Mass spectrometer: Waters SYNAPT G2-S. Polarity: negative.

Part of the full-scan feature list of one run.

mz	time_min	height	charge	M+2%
842.462	13.41	1.8e4	1	22
848.448	13.41	1.7e4	1	-
311.169	13.41	1.2e4	-	-
337.206	13.41	1.2e4	-	-
865.500	13.41	1.1e4	1	-
840.448	13.41	9.7e3	1	-
782.497	13.41	8.7e3	1	11
890.463	13.41	8.5e3	1	37
876.497	13.41	8.4e3	1	-
850.465	13.41	7.6e3	1	-
745.501	13.41	7.0e3	1	-
822.436	13.41	7.0e3	1	-
862.431	13.41	6.9e3	1	-
819.516	13.41	6.4e3	1	28
864.448	13.41	6.4e3	1	-
888.463	13.41	6.4e3	-	-
463.289	13.41	6.3e3	1	-
814.431	13.41	6.3e3	1	-
788.540	13.41	6.1e3	1	-
786.528	13.41	6.0e3	1	-
965.427	13.41	5.6e3	-	-
381.231	13.41	5.6e3	-	-
749.529	13.41	5.5e3	-	-
867.512	13.41	4.8e3	1	13
812.542	13.41	4.8e3	1	14
116.929	13.42	5.1e4	-	-
134.895	13.42	2.9e4	-	-
275.168	13.42	1.3e4	-	-
600.203	13.42	1.3e4	1	12
136.892	13.42	9.2e3	-	-
624.203	13.42	9.0e3	1	-
957.443	13.42	8.3e3	1	-
199.851	13.42	6.6e3	-	-
984.460	13.42	6.5e3	-	-
117.929	13.42	5.3e3	-	-
99.926	13.42	5.1e3	-	-
883.533	13.44	3.1e4	1	-
500.278	13.46	3.3e4	1	5
857.517	13.46	2.9e4	1	-
524.278	13.46	2.6e4	1	-
833.517	13.46	1.8e4	1	-
804.575	13.46	1.8e4	1	10
885.546	13.46	1.5e4	1	-
859.531	13.46	1.5e4	1	-
887.563	13.46	1.4e4	1	14
478.295	13.46	8.5e3	1	-
881.517	13.46	8.2e3	1	-
861.547	13.46	8.0e3	1	29
526.292	13.46	6.9e3	1	-
826.559	13.46	6.6e3	1	-
528.309	13.46	5.9e3	1	-
744.552	13.46	5.9e3	1	-
778.559	13.46	5.9e3	1	-
878.590	13.47	8.7e3	1	21
248.960	13.71	4.7e4	1	1
316.948	13.71	4.1e4	1	1
112.986	13.71	3.6e4	1	1
384.935	13.71	2.9e4	1	2
452.922	13.71	2.8e4	1	2
520.910	13.71	2.2e4	1	3
588.897	13.71	2.1e4	1	3
180.973	13.71	1.5e4	1	2
656.884	13.71	1.1e4	1	5
724.871	13.71	7.2e3	1	5
792.858	13.71	6.4e3	1	-
860.845	13.71	6.1e3	-	-
322.887	14.02	6.4e3	-	-
174.956	14.07	2.4e4	1	1
304.914	14.07	1.3e4	1	2
130.966	14.07	6.2e3	1	-
